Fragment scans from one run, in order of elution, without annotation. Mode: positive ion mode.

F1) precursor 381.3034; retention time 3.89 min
(181.113 24)
(187.166 16)
(197.220 28)
(199.183 33)
(201.171 20)
(205.237 16)
(215.206 100)
(219.131 16)
(225.137 47)
(233.219 19)
(243.189 81)
(261.208 92)
(275.178 21)
(364.092 15)

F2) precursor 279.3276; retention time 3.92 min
(149.122 100)
(161.179 3)
(187.149 2)
(190.867 3)
(201.153 10)
(204.241 4)
(205.054 27)
(219.143 50)
(223.203 5)
(233.148 5)

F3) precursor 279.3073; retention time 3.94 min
(149.146 100)
(201.106 13)
(204.054 3)
(205.115 38)
(205.243 6)
(219.141 54)
(223.126 5)
(229.273 6)
(233.066 3)
(261.211 2)

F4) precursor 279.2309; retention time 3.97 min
(149.091 100)
(167.069 3)
(201.180 4)
(204.758 4)
(205.117 33)
(219.131 51)
(233.205 8)
(261.179 2)

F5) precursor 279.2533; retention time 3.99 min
(149.119 100)
(167.054 3)
(201.094 6)
(205.113 40)
(219.118 69)
(261.227 8)

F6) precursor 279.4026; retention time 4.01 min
(149.151 100)
(201.121 5)
(203.165 4)
(205.139 41)
(215.259 4)
(219.132 82)
(243.118 3)

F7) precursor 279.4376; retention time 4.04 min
(149.138 100)
(201.174 12)
(205.143 37)
(219.129 76)
(223.258 4)
(243.270 2)

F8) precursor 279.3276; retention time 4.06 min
(149.120 100)
(191.188 9)
(201.069 12)
(201.232 3)
(205.062 52)
(205.231 2)
(219.126 78)
(223.139 7)
(261.173 5)

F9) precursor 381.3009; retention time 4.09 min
(169.188 22)
(181.161 47)
(197.174 31)
(199.180 42)
(201.231 18)
(215.178 41)
(225.191 41)
(243.187 100)
(247.187 10)
(257.117 11)
(261.182 80)
(275.208 33)
(293.202 19)
(364.131 80)

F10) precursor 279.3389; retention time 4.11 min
(149.125 100)
(153.117 3)
(161.148 3)
(187.242 2)
(191.023 2)
(201.087 17)
(205.134 41)
(219.132 96)
(223.245 7)
(243.181 2)

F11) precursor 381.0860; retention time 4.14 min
(181.167 2)
(199.178 5)
(201.158 2)
(215.115 9)
(225.147 6)
(243.209 14)
(247.202 4)
(261.216 11)
(275.180 3)
(307.127 5)
(308.180 3)
(363.123 100)
(364.143 19)

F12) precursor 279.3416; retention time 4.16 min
(149.151 100)
(187.211 4)
(201.075 10)
(204.189 3)
(205.175 35)
(219.135 75)
(261.270 6)

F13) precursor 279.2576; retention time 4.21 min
(149.114 100)
(167.026 2)
(172.023 5)
(201.100 9)
(205.161 53)
(213.054 3)
(215.015 3)
(218.117 2)
(219.156 55)

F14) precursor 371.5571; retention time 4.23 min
(147.165 100)
(148.057 4)
(169.179 3)
(180.179 4)
(241.230 34)
(259.243 82)
(282.211 6)
(300.273 3)
(329.180 3)
(355.108 11)

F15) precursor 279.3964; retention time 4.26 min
(149.137 100)
(159.121 3)
(173.179 3)
(187.233 3)
(201.141 4)
(205.082 32)
(219.149 50)
(219.804 3)
(223.156 4)

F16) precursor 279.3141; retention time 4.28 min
(149.130 100)
(201.117 12)
(205.137 26)
(219.143 60)
(223.130 4)
(261.266 5)

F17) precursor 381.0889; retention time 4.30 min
(163.196 8)
(169.171 8)
(181.199 11)
(187.211 5)
(197.146 13)
(199.167 5)
(215.191 11)
(217.242 4)
(225.143 14)
(243.174 27)
(261.152 12)
(293.218 9)
(363.145 100)
(364.130 32)

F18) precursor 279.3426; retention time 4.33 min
(149.117 100)
(167.121 3)
(201.115 8)
(204.766 4)
(205.109 29)
(219.133 44)
(223.200 5)
(238.023 4)
(242.965 3)
(260.305 2)

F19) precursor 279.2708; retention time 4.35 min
(149.106 100)
(166.117 2)
(173.179 6)
(201.119 7)
(205.131 37)
(219.102 54)
(223.086 3)
(261.165 14)

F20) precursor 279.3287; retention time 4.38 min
(149.127 100)
(167.054 6)
(201.123 21)
(205.163 48)
(219.125 94)
(221.211 2)
(261.161 13)
(262.327 2)

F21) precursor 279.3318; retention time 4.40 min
(149.151 100)
(167.077 3)
(201.171 8)
(205.131 50)
(216.180 2)
(219.146 65)
(223.097 4)
(261.271 2)

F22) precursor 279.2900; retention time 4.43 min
(149.123 100)
(165.100 2)
(166.086 2)
(187.148 2)
(201.133 14)
(205.126 58)
(215.179 2)
(219.125 95)
(223.207 7)
(233.285 3)
(243.304 3)
(251.242 3)
(261.186 8)
(262.211 3)

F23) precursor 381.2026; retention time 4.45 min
(161.127 14)
(169.183 21)
(181.194 40)
(197.148 29)
(199.168 15)
(215.200 91)
(225.112 30)
(229.195 17)
(243.164 100)
(261.157 66)
(275.183 33)
(279.207 18)
(363.154 56)
(364.131 63)

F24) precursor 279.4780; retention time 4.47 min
(149.111 100)
(187.054 6)
(191.242 2)
(201.142 10)
(202.148 3)
(205.130 55)
(219.101 68)
(220.179 5)
(223.125 5)
(261.162 2)

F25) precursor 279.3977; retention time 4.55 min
(149.143 100)
(191.066 4)
(201.103 16)
(204.148 3)
(205.147 42)
(219.129 49)
(223.137 7)
(233.149 2)
(261.161 7)

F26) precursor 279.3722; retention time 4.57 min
(149.133 100)
(201.192 11)
(204.972 23)
(205.205 24)
(215.242 2)
(219.125 63)
(223.230 2)
(243.174 3)
(261.280 6)

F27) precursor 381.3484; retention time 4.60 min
(169.152 20)
(173.195 18)
(179.182 14)
(181.178 29)
(197.226 52)
(199.251 18)
(205.197 23)
(215.153 92)
(225.229 39)
(243.171 100)
(261.190 91)
(275.217 33)
(293.141 23)
(364.146 28)

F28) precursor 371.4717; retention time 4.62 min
(129.165 100)
(147.167 84)
(180.117 2)
(235.179 3)
(241.263 26)
(259.242 41)
(353.015 5)
(353.228 3)
(354.253 4)
(355.183 11)

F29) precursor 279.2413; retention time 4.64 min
(149.138 100)
(191.078 2)
(201.131 16)
(205.160 53)
(219.137 78)
(223.167 7)
(244.086 3)
(260.179 2)
(262.117 4)

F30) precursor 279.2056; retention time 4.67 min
(149.109 100)
(191.172 3)
(201.158 11)
(205.154 41)
(219.142 77)
(223.108 3)
(243.211 3)
(261.203 6)

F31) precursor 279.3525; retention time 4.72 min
(149.100 100)
(201.165 10)
(205.141 44)
(215.194 5)
(219.107 88)

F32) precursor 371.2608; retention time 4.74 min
(129.153 100)
(147.157 52)
(175.148 2)
(177.210 4)
(203.023 2)
(241.242 32)
(258.836 3)
(259.264 23)
(282.241 17)
(311.929 3)
(314.273 3)
(315.273 3)
(326.242 3)
(355.154 7)

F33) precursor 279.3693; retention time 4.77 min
(111.117 5)
(149.127 100)
(186.929 6)
(191.087 4)
(201.106 12)
(203.894 3)
(205.148 66)
(219.149 94)
(243.179 4)
(261.163 4)

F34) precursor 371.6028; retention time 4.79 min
(129.167 100)
(130.054 3)
(147.181 69)
(240.868 6)
(241.283 39)
(256.054 3)
(259.228 33)
(330.117 3)
(339.055 6)
(353.220 14)
(354.212 3)
(355.185 23)

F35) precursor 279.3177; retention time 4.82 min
(135.179 2)
(149.112 100)
(201.074 8)
(205.132 51)
(215.241 5)
(219.133 75)
(243.117 3)
(261.273 2)

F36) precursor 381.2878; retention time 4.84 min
(163.189 13)
(173.182 20)
(181.136 28)
(187.188 21)
(197.195 53)
(199.145 17)
(201.223 20)
(215.191 66)
(225.155 33)
(243.182 100)
(247.255 15)
(261.221 59)
(275.168 29)
(279.217 19)

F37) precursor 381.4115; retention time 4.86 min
(173.174 24)
(181.158 23)
(197.204 64)
(199.122 16)
(201.143 24)
(215.215 100)
(225.191 33)
(229.238 16)
(243.180 89)
(247.251 17)
(261.156 75)
(275.208 26)
(293.179 16)
(364.189 30)

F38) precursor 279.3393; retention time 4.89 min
(149.119 100)
(165.086 5)
(201.145 3)
(205.123 46)
(219.152 52)
(223.228 8)

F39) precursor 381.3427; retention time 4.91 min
(161.164 15)
(163.152 13)
(169.170 13)
(187.210 13)
(197.161 27)
(215.188 40)
(225.148 29)
(233.207 12)
(243.176 100)
(247.168 11)
(261.159 49)
(275.196 21)
(293.192 14)
(364.165 17)

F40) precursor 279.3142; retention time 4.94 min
(149.111 100)
(191.086 4)
(201.118 16)
(205.149 68)
(219.135 64)
(220.211 3)
(223.180 4)
(233.210 2)
(243.090 2)
(261.227 3)

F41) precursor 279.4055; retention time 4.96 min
(149.132 100)
(201.014 3)
(205.103 46)
(219.129 59)
(261.252 5)

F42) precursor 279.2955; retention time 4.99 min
(121.148 3)
(149.125 100)
(201.160 7)
(205.199 33)
(219.147 67)
(222.934 3)
(223.266 5)
(243.219 3)
(256.717 3)

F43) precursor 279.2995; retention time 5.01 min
(149.140 100)
(173.023 3)
(189.086 4)
(191.055 4)
(201.023 7)
(201.171 3)
(205.121 57)
(214.992 3)
(219.122 70)
(222.907 3)
(223.106 2)
(236.086 3)
(261.124 4)
(261.317 3)

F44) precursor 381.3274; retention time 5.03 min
(163.209 18)
(169.190 16)
(171.206 16)
(181.170 37)
(187.148 25)
(197.176 34)
(201.132 18)
(215.199 67)
(217.119 17)
(225.171 23)
(243.165 100)
(261.195 63)
(275.179 40)
(293.205 16)

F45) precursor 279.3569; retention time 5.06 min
(145.148 6)
(149.132 99)
(201.118 16)
(205.205 49)
(219.122 100)
(233.082 4)
(237.829 4)
(243.136 7)
(255.711 3)
(261.320 8)

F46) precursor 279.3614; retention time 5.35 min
(149.112 100)
(173.086 4)
(201.144 17)
(205.107 42)
(219.122 76)
(223.113 5)
(243.149 3)
(261.117 5)

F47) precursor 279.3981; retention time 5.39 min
(131.148 2)
(149.115 100)
(165.180 2)
(169.117 3)
(175.180 2)
(187.117 4)
(201.207 12)
(205.127 52)
(219.151 96)
(223.151 8)
(243.138 4)

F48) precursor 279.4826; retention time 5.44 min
(147.179 2)
(149.124 100)
(201.141 17)
(205.181 48)
(219.106 57)
(220.201 3)

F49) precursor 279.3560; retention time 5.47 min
(143.180 3)
(149.091 100)
(166.874 6)
(183.211 3)
(200.986 17)
(201.164 4)
(205.086 60)
(219.139 85)
(223.198 8)
(233.179 3)
(243.123 2)
(261.263 8)

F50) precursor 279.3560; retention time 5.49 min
(149.153 100)
(173.211 4)
(201.147 17)
(205.111 43)
(219.134 77)
(223.190 6)
(251.023 5)
(261.064 3)

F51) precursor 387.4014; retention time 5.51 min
(150.135 32)
(152.166 8)
(192.154 100)
(194.159 11)
(196.148 5)
(269.170 4)
(311.097 3)
(328.207 49)
(345.251 3)

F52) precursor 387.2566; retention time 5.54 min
(122.149 2)
(150.178 26)
(152.112 4)
(192.137 100)
(194.168 9)
(196.182 6)
(269.116 2)
(277.196 2)
(328.182 49)
(345.162 5)

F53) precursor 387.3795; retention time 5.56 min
(123.164 4)
(135.160 2)
(150.165 34)
(192.149 100)
(194.170 8)
(196.143 8)
(269.176 8)
(277.193 6)
(328.182 41)
(345.214 3)

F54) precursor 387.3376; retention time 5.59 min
(150.148 32)
(152.173 13)
(192.126 100)
(194.172 16)
(196.155 6)
(269.152 6)
(328.207 46)
(345.209 8)

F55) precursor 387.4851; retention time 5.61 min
(137.148 2)
(150.164 23)
(152.157 4)
(192.161 100)
(193.167 3)
(194.192 19)
(196.215 7)
(269.214 9)
(277.192 4)
(286.157 3)
(311.037 4)
(328.215 44)
(345.111 3)

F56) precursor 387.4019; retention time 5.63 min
(152.133 7)
(192.134 100)
(194.165 11)
(269.141 3)
(277.262 4)
(286.153 3)
(311.076 2)
(328.189 48)
(345.249 11)

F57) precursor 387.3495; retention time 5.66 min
(150.163 24)
(152.168 6)
(192.118 100)
(194.167 7)
(196.172 5)
(269.179 5)
(277.227 4)
(286.165 7)
(328.197 35)
(345.167 5)

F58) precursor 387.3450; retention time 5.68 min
(135.180 2)
(150.149 27)
(192.126 100)
(194.160 7)
(269.152 8)
(277.187 8)
(328.181 51)
(345.190 5)

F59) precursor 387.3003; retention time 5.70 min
(150.140 20)
(192.151 100)
(194.165 7)
(196.139 3)
(269.121 8)
(277.200 10)
(286.162 5)
(328.191 37)

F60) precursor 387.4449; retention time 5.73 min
(122.158 2)
(150.190 33)
(152.182 10)
(192.127 100)
(194.169 5)
(196.187 8)
(269.158 9)
(277.258 13)
(286.171 4)
(328.213 32)
(345.181 8)

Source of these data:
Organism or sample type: Chlosyne lacinia
Preparation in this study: Freeze-dried samples extracted with MeOH:H2O 7:3 with hydrocortisone internal standard; C18 column, water/acetonitrile with 0.1% formic acid gradient; Bruker amaZon SL ion trap, positive mode.
Study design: Plant-insect interaction between Tithonia diversifolia and the butterfly Chlosyne lacinia was profiled by untargeted LC-MS/MS. Extracts of plant leaves and of insect feces, larvae, pupae, butterflies and eggs were compared to follow how plant metabolites are processed.
Sample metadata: extract: methanol:water 7:3; method: positive mode, ion trap; material: pupae
Title: C.lacinia e T. diversifolia
Accession: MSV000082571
